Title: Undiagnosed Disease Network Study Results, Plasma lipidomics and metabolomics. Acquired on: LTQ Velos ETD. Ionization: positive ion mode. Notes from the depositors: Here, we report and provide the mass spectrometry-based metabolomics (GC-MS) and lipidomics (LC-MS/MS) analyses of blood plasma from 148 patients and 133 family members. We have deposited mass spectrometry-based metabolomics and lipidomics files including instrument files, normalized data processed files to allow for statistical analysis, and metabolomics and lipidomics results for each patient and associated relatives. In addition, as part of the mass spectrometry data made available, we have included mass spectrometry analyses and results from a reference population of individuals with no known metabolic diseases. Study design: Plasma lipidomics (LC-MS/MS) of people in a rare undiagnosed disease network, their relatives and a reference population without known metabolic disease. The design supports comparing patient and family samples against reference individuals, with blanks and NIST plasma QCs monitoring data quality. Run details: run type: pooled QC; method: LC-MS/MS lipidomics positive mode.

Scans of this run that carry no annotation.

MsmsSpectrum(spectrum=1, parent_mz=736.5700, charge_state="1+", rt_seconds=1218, masses=[184.0957,185.0772,186.1089], heights=[100.0,29.1,10.9])

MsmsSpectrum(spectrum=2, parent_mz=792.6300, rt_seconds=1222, masses=[184.0691,526.4330,651.6088,732.7872,733.6178,734.6205], heights=[33.9,3.8,9.4,4.5,23.3,100.0])

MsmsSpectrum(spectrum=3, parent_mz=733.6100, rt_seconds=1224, masses=[184.0731,185.0769,186.0775], heights=[100.0,24.6,11.0])

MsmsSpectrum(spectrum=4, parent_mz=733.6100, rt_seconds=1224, masses=[184.0303,185.0462,186.0701,715.6683], heights=[100.0,34.8,8.8,16.7])

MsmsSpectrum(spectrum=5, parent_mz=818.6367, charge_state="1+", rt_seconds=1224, masses=[184.0558,759.6713,760.6312], heights=[15.0,15.2,100.0])

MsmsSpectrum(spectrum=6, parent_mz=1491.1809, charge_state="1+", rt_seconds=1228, masses=[731.6299,732.6539,745.7207,746.6755,760.6277,761.6284,774.6385,775.6491,864.7952,943.6897,944.6823,1433.2057], heights=[59.2,47.8,2.9,2.2,80.1,68.2,10.0,9.1,2.0,99.4,100.0,2.7])

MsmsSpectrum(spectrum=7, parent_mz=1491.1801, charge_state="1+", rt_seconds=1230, masses=[713.6624,731.5604,745.7006,760.5597,774.6371,863.6381,943.5782], heights=[2.6,50.9,2.5,76.7,8.5,2.5,100.0])

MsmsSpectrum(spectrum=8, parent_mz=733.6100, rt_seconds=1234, masses=[184.0535,185.0232,186.0116,715.6412], heights=[100.0,35.6,12.7,15.3])

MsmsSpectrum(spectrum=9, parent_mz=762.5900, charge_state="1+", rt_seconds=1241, masses=[184.0342,185.0022,186.0266,378.2750], heights=[100.0,27.3,11.5,3.4])

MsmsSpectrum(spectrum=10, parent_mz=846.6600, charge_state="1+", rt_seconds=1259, masses=[184.0451,787.6875,788.6219,808.6143,809.6571], heights=[27.5,20.8,100.0,9.7,4.8])

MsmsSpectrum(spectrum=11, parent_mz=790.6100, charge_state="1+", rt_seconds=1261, masses=[124.9997,184.0732,185.0769,186.0777,187.0810], heights=[3.8,100.0,42.1,43.3,9.0])

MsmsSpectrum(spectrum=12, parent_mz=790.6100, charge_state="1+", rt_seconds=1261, masses=[184.0711,185.0776,186.0454,187.0485,649.6842,747.5424], heights=[100.0,37.8,36.8,6.2,2.4,2.1])

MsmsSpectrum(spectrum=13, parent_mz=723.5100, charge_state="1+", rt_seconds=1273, masses=[184.1118,186.0495,582.5403,598.6032,599.5530,607.4406,608.3372,625.5456,663.4692,664.5059,665.2438,667.1282,714.0957], heights=[6.7,3.7,2.7,12.0,40.0,7.7,4.4,9.3,39.3,100.0,3.3,2.1,3.8])

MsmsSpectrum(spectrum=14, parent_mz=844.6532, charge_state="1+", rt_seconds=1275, masses=[184.0478,268.2727,550.3615,661.5416,760.6171,784.6990,785.5785,786.6202,787.4302], heights=[25.2,5.1,6.4,3.6,7.0,4.0,78.4,100.0,5.9])

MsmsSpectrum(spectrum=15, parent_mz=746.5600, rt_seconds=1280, masses=[184.0927,185.0830,603.6296,604.6512,605.6112,728.7762], heights=[60.4,7.9,8.5,17.2,100.0,6.2])

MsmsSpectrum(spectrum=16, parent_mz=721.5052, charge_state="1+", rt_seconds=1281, masses=[124.9995,184.0732,185.0769,186.0777], heights=[2.6,100.0,28.1,14.3])

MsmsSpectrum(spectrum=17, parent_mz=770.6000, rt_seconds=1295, masses=[184.0146,504.2736,506.3691,629.4696,709.5107,710.5054,711.4821], heights=[100.0,7.9,2.0,8.6,6.1,67.8,32.1])

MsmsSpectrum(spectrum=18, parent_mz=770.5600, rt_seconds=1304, masses=[184.0696,629.5887,710.5777,711.5659], heights=[13.8,100.0,11.1,4.4])

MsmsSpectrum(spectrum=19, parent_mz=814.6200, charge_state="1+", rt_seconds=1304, masses=[184.0427,185.0566,186.0201,530.3628,814.6140], heights=[100.0,21.9,5.1,3.7,27.8])

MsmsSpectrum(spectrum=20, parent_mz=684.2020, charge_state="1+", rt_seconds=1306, masses=[147.0656,149.0448,167.0553,207.0324,221.0843,223.0635,225.0428,239.0948,266.2836,266.9990,281.0511,285.0093,292.2991,299.0614,341.0176,355.0696,359.0281,400.9843,415.0360,418.9946,429.0886,475.0028], heights=[6.2,35.1,7.4,6.5,50.8,7.9,35.8,19.3,14.0,6.0,16.7,22.7,3.0,15.6,99.3,75.3,100.0,17.9,4.0,7.5,42.6,7.5])

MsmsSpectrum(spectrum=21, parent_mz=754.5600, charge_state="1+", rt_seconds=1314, masses=[361.3284,362.3135,363.3036,392.3503,393.3473,394.3270,613.6861,735.6287,736.6476], heights=[15.1,26.1,17.2,67.1,100.0,59.4,4.4,2.8,28.3])

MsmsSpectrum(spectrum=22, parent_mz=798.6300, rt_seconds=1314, masses=[184.0520,185.0804,186.0909], heights=[100.0,16.1,2.8])

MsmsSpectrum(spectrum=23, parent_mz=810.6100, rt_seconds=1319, masses=[184.0591,392.2982,627.5823,750.8259,751.6201,752.5524], heights=[8.1,2.7,19.2,15.4,100.0,78.4])

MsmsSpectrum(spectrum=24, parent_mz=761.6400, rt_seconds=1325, masses=[184.0784,185.1203,186.0971,743.6939], heights=[100.0,33.4,11.3,18.2])

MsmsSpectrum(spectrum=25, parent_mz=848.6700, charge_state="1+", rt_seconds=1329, masses=[184.0536,184.7961,415.2850,562.5831,665.6022,789.6469,790.7008,791.3677,810.6525], heights=[100.0,2.3,2.6,2.4,4.7,22.7,55.7,2.2,5.0])

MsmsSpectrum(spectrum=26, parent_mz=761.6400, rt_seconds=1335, masses=[184.0847,185.0654,186.0547,743.7137], heights=[100.0,27.4,10.7,14.1])

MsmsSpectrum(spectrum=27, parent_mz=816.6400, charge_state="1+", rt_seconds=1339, masses=[184.0475,185.0394,186.0598], heights=[100.0,28.3,10.8])

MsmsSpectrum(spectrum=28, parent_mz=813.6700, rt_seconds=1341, masses=[184.0251,185.0385,186.0278,794.5853,795.6852], heights=[100.0,27.8,5.7,5.3,21.4])

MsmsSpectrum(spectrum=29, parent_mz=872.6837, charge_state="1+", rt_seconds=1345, masses=[183.9961,689.7007,790.5274,791.6187,812.3577,813.5857,814.6456,833.8356,842.4680], heights=[4.0,2.2,12.7,4.1,3.4,55.3,100.0,4.8,5.6])

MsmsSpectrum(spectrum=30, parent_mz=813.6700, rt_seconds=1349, masses=[184.0221,185.0452,186.0938,753.4520,754.5537,755.6024,794.6464,795.7269], heights=[100.0,19.1,7.5,2.9,2.5,3.2,5.8,21.0])
